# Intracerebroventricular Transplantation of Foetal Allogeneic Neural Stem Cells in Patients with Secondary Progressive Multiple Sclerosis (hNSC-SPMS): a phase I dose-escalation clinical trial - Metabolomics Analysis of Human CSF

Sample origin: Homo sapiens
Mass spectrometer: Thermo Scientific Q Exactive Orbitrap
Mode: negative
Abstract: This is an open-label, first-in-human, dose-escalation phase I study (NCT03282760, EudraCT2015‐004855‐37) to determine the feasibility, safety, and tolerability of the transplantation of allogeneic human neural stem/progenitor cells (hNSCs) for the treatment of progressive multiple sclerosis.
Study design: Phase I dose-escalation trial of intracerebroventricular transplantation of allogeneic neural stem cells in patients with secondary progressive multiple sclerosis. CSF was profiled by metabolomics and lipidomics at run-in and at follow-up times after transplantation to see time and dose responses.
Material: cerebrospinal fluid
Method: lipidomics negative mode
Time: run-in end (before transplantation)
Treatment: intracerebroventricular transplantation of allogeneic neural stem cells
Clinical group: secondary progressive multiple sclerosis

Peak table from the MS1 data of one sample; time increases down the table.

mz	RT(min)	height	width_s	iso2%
548.4251	3.50	1.3e4	11	-
199.1084	3.50	1.3e4	60	-
525.0792	3.50	8.5e3	4	-
139.0502	3.50	7.8e3	5	-
395.3897	3.50	1.8e4	8	-
239.2015	3.50	1.0e4	8	-
238.1450	3.50	9.9e3	3	-
280.1670	3.50	9.4e3	9	-
145.0860	3.50	9.0e3	13	-
431.0332	3.50	8.8e3	8	-
253.0755	3.50	8.1e3	3	-
171.1131	3.51	2.9e4	73	-
160.0971	3.51	1.1e4	28	-
165.8366	3.52	8.3e3	7	-
197.1179	3.52	7.9e3	9	-
192.0774	3.52	7.9e3	6	-
198.0767	3.53	1.5e4	85	-
655.5530	3.53	1.2e4	4	-
174.0013	3.53	1.9e4	70	-
579.3580	3.53	1.4e4	13	-
243.8996	3.53	1.1e4	14	-
143.0815	3.53	9.5e3	29	-
225.1858	3.53	9.5e3	11	-
491.0908	3.53	8.3e3	6	-
596.1009	3.54	1.5e4	27	-
334.9708	3.54	1.0e4	19	-
247.0138	3.54	8.4e3	11	-
674.0996	3.54	7.3e3	3	-
195.0771	3.55	1.2e4	12	-
320.9550	3.55	1.2e4	20	-
267.1356	3.55	9.2e3	4	-
218.9990	3.55	8.0e3	7	-
194.1181	3.56	9.6e3	13	-
174.9541	3.56	7.5e3	4	-
167.0194	3.57	9.7e3	9	-
321.0507	3.57	7.8e3	4	-
146.0813	3.57	1.1e4	56	-
152.0819	3.57	1.1e4	4	-
192.1025	3.57	1.0e4	6	-
207.0876	3.57	8.3e3	3	-
282.2524	3.57	8.2e3	5	-
171.0657	3.57	7.7e3	5	-
475.3837	3.57	7.6e3	4	-
281.1252	3.58	9.3e3	6	-
527.2557	3.58	8.7e3	4	-
204.1237	3.59	8.8e3	4	-
519.2969	3.60	1.0e4	3	-
182.1180	3.60	8.7e3	13	-
179.0706	3.60	8.6e3	4	-
231.1432	3.60	1.1e4	24	-
131.0702	3.60	9.4e3	8	-
218.0427	3.60	9.3e3	5	-
250.1451	3.61	9.0e3	4	-
179.0560	3.61	7.8e3	7	-
140.0819	3.61	7.5e3	7	-
175.0870	3.62	1.2e4	6	-
238.1449	3.63	8.1e3	5	-
192.9945	3.63	1.1e4	15	-
391.3157	3.63	8.8e3	3	-
779.5181	3.64	1.1e4	15	-
203.0593	3.64	9.6e3	7	-
199.0458	3.64	9.1e3	11	-
202.1445	3.64	8.6e3	7	-
653.4594	3.64	6.9e3	2	-
605.4470	3.65	1.4e4	14	-
554.3470	3.65	8.8e3	4	-
425.2768	3.65	7.3e3	4	-
274.1666	3.65	7.1e3	5	-
655.5527	3.66	1.9e4	5	-
171.0142	3.66	1.2e4	28	-
168.9134	3.66	9.0e3	3	-
180.1136	3.66	7.4e3	5	-
197.1542	3.66	7.4e3	3	-
222.1135	3.66	6.9e3	4	-
617.4831	3.66	5.7e4	15	-
432.1246	3.66	1.1e4	7	-
188.0923	3.66	7.2e3	4	-
152.0820	3.67	9.0e3	13	-
142.0499	3.67	7.4e3	4	-
245.1509	3.68	9.4e3	8	-
337.2366	3.69	1.8e4	51	-
756.5301	3.69	1.3e4	8	-
706.5727	3.69	1.1e4	14	-
195.9691	3.69	7.7e3	3	-
171.0657	3.69	7.5e3	4	-
438.8258	3.69	6.6e3	3	-
224.0325	3.69	3.9e4	18	-
212.9476	3.69	8.3e3	2	-
161.0712	3.69	8.2e3	14	-
188.0824	3.69	7.3e3	4	-
205.1593	3.70	1.0e4	40	-
175.1333	3.70	8.9e3	11	-
782.5474	3.71	1.7e4	13	-
135.0553	3.71	8.6e3	13	-
702.5455	3.71	3.4e4	14	-
683.5841	3.71	2.2e4	4	-
673.5638	3.71	1.8e4	11	-
755.5283	3.71	1.5e4	10	-
512.2374	3.71	8.9e3	3	-
145.0860	3.71	8.7e3	6	-
